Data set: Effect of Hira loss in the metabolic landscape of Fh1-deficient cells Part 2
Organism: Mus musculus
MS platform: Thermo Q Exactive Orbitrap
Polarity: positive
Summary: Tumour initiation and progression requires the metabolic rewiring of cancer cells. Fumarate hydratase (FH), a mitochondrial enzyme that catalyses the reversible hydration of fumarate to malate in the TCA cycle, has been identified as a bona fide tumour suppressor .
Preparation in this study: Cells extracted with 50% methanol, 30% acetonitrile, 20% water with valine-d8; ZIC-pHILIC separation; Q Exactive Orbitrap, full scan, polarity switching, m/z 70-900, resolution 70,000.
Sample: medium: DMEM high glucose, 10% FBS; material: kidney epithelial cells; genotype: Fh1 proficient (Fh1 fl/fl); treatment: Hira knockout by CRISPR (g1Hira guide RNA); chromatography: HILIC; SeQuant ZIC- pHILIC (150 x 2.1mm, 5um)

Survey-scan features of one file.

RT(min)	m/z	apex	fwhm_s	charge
11.50	104.071	3.0e6	8	-
11.52	132.077	2.7e6	5	-
11.52	258.110	1.4e6	5	-
11.54	146.165	3.2e6	9	-
11.54	83.060	2.1e6	20	-
11.54	582.210	1.4e6	10	1
11.62	205.082	5.7e6	9	1
11.62	98.984	1.3e6	14	-
11.69	231.097	4.2e6	10	1
11.75	399.144	2.5e7	18	1
11.75	146.165	3.9e6	8	1
11.77	234.077	1.2e7	7	1
11.79	156.077	2.3e6	10	-
11.81	171.113	8.0e6	51	-
11.81	104.071	4.9e6	43	1
11.81	147.076	3.3e6	36	1
11.83	130.050	2.4e6	34	-
11.83	190.107	1.9e6	301	1
11.83	519.179	1.7e6	10	1
11.83	184.065	1.6e6	19	-
11.85	276.119	2.4e6	9	1
11.85	184.067	1.3e6	10	-
11.87	235.092	1.3e6	9	-
11.90	83.060	2.0e6	23	-
11.92	212.095	1.2e8	46	1
11.92	212.043	6.1e7	9	1
11.92	423.130	7.4e6	9	1
11.92	423.079	5.7e6	9	1
11.92	132.077	3.9e6	10	1
11.92	395.109	2.9e6	8	1
11.92	634.114	1.4e6	8	1
11.94	608.088	5.8e6	10	1
11.94	204.087	1.9e6	9	1
12.08	399.144	3.4e6	9	1
12.08	315.158	1.3e6	38	1
12.15	104.107	2.8e7	11	1
12.17	131.118	2.8e6	10	1
12.17	114.091	1.7e6	197	1
12.19	428.036	5.3e6	21	1
12.23	416.860	2.2e6	21	1
12.23	98.984	2.0e6	20	-
12.29	223.075	6.1e6	9	1
12.42	171.113	5.5e6	9	-
12.42	618.073	2.5e6	39	-
12.42	618.198	2.1e6	31	-
12.42	205.082	1.3e6	9	1
12.46	706.082	1.5e6	33	-
12.48	706.225	1.5e6	43	-
12.50	171.113	5.4e6	5	-
12.50	265.112	2.9e6	24	1
12.50	617.948	2.8e6	36	-
12.50	617.822	1.9e6	34	2
12.59	191.066	1.9e6	9	1
12.67	171.113	5.6e6	10	-
12.73	171.113	5.6e6	19	-
12.75	584.088	5.7e6	10	1
12.75	405.009	3.8e6	10	1
12.75	422.036	2.6e6	10	1
12.75	589.044	1.4e6	11	1
12.77	242.642	1.9e6	11	2
12.82	186.016	2.2e6	9	-
12.90	427.095	1.6e6	9	1
12.90	83.060	1.4e6	240	-
12.94	508.003	2.2e7	16	1
12.98	212.095	1.2e8	81	1
12.98	194.085	5.2e6	303	1
13.03	136.062	4.4e6	16	1
13.07	171.113	5.2e6	9	-
13.36	613.159	2.7e6	9	1
13.45	171.113	5.8e6	43	-
13.45	203.150	3.7e6	14	1
13.53	263.087	3.0e6	9	1
13.76	502.002	3.1e6	17	1
13.76	484.975	2.0e6	17	1
13.93	189.160	3.7e6	11	1
14.06	171.113	5.2e6	8	-
14.14	483.992	1.4e6	25	1
14.21	137.071	1.6e7	14	1
14.21	171.113	5.4e6	9	-
14.37	171.113	5.0e6	9	-
14.42	598.068	1.4e6	10	1
14.44	171.113	5.1e6	8	-
14.50	161.128	1.8e6	14	1
14.77	246.181	4.7e6	11	1
14.84	114.091	1.2e6	153	-
14.90	171.113	5.2e6	10	-
15.11	171.113	5.4e6	14	-
15.26	146.165	5.8e6	8	1
15.26	423.183	1.5e6	16	1
15.28	147.113	2.8e7	11	1
15.28	358.200	1.3e7	11	1
15.28	130.086	1.2e7	11	1
15.43	171.113	5.2e6	41	-
15.68	175.119	9.1e7	15	1
15.68	386.206	6.7e6	15	1
15.68	176.116	1.3e6	15	-
15.70	146.165	4.5e6	18	-
16.06	171.113	5.0e6	13	-
16.13	171.113	5.4e6	8	-
16.36	171.113	5.2e6	12	-
16.47	171.113	4.7e6	5	-
16.53	171.113	5.2e6	10	-
16.88	102.128	2.1e6	360	-
16.96	171.113	4.9e6	23	-
17.11	171.113	5.0e6	8	-
17.34	146.165	6.7e6	72	-
17.37	171.113	5.0e6	10	-
17.43	239.139	2.3e6	381	-
17.58	171.113	4.8e6	18	-
17.71	146.165	7.5e6	136	-
17.81	128.953	2.4e8	5	-
17.83	234.077	4.3e6	209	1
17.89	212.936	4.4e6	15	1
17.89	128.958	3.3e6	15	-
17.89	658.775	1.7e6	13	-
17.91	552.811	5.0e6	13	-
17.91	314.903	3.5e6	15	-
17.91	694.848	3.0e6	13	1
17.91	420.867	1.6e6	15	-
17.91	592.803	1.5e6	13	-
17.91	128.968	1.4e6	5	-
17.94	234.918	1.0e8	15	1
17.94	274.910	7.0e7	15	1
17.94	318.900	3.2e7	15	1
17.94	296.918	1.8e7	15	-
17.94	402.882	1.7e7	14	1
17.94	380.875	1.6e7	14	1
17.94	446.846	1.2e7	13	1
17.94	424.864	1.1e7	14	1
17.94	380.900	1.1e7	14	1
17.94	252.928	9.8e6	15	1
17.94	486.865	9.8e6	13	1
17.94	464.883	9.4e6	14	1
17.94	526.883	7.8e6	14	1
17.94	632.847	7.4e6	13	1
17.94	548.865	7.4e6	14	1
17.94	570.847	7.0e6	13	1
17.94	716.830	5.8e6	13	1
17.94	654.829	5.5e6	13	1
17.94	486.839	5.2e6	14	1
17.94	508.847	4.9e6	13	1
17.94	800.812	4.2e6	13	-
17.94	592.829	4.0e6	13	1
17.94	676.811	3.6e6	13	1
17.94	738.812	3.5e6	13	1
17.94	358.893	3.4e6	14	1
17.94	530.829	3.2e6	13	1
17.94	610.866	3.2e6	13	1
17.94	884.795	2.8e6	11	1
17.94	614.811	2.7e6	13	1
17.94	822.794	2.5e6	13	1
17.94	698.793	2.3e6	13	1
17.94	636.793	2.1e6	13	1
17.94	358.918	2.1e6	15	-
17.94	778.830	2.0e6	13	1
17.94	727.821	1.5e6	9	-
17.94	354.895	1.4e6	13	-
17.96	128.953	4.1e8	14	1
17.96	168.946	6.2e7	16	1
17.96	340.882	2.8e7	14	1
17.96	208.939	7.9e6	15	1
17.96	760.794	1.2e6	13	-
17.98	212.033	1.9e6	19	-
17.98	229.141	1.3e6	25	1
18.10	356.856	1.7e6	8	-
18.12	250.892	9.0e6	8	1
18.12	184.920	7.1e6	9	1
18.12	290.884	4.6e6	6	-
18.12	334.874	2.3e6	6	-
18.12	312.892	1.3e6	8	-
18.15	144.927	4.3e7	9	1
18.15	306.858	2.1e6	6	-
18.17	266.865	5.0e6	8	1
18.19	200.894	4.7e6	9	-
18.19	78.956	3.7e6	11	-
18.21	160.901	3.2e7	10	1
18.21	282.839	3.9e6	9	1
18.23	94.930	6.1e6	10	-
18.23	216.868	2.9e6	9	-
18.23	298.813	2.3e6	9	-
18.25	176.875	1.5e7	10	1
18.27	250.051	6.9e6	24	1
18.33	171.113	3.1e6	10	-
18.42	171.113	3.7e6	5	-
18.76	128.953	3.0e6	26	1
18.76	163.133	1.3e6	1067	-
18.87	171.113	4.6e6	33	-
19.27	171.113	4.8e6	19	-
19.42	171.113	4.7e6	8	-
19.53	79.021	1.5e6	40	1
19.53	114.091	1.3e6	30	-
19.70	171.113	5.0e6	20	-
19.96	102.128	2.0e6	287	-
20.02	171.113	5.1e6	17	-
20.04	79.021	1.4e6	14	-
20.30	79.021	1.6e6	19	-
20.30	163.133	1.4e6	194	-
20.87	79.021	1.4e6	31	-
21.00	146.165	4.1e6	10	-
21.10	171.113	5.0e6	32	-
21.14	276.196	3.4e6	20	1
21.17	403.232	8.1e6	11	1
21.17	146.165	3.5e6	51	-
21.17	425.214	1.4e6	13	1
21.23	288.253	2.1e6	14	1
21.29	343.211	1.3e6	13	1
21.31	171.113	4.9e6	17	-
21.51	171.113	4.7e6	13	-
21.72	171.113	4.8e6	8	-
21.78	171.113	4.8e6	14	-
22.08	171.113	4.7e6	8	-
22.27	171.113	5.0e6	11	-
22.36	171.113	5.0e6	5	-
22.38	146.165	2.9e6	32	-
22.42	171.113	4.6e6	8	-
22.55	146.165	2.6e6	11	-
22.57	171.113	4.7e6	11	-
22.78	146.165	2.4e6	11	-
22.93	146.165	2.4e6	6	-
22.93	102.128	1.3e6	23	-
23.06	146.165	2.3e6	13	-
23.29	146.165	2.1e6	15	-
23.37	171.113	4.8e6	46	-
23.63	146.165	1.9e6	19	-
24.01	171.113	4.9e6	22	-
24.14	146.165	1.7e6	15	-
24.18	171.113	4.9e6	9	-
24.33	171.113	5.5e6	10	-
24.80	171.113	5.6e6	22	-
24.80	146.165	1.6e6	29	-
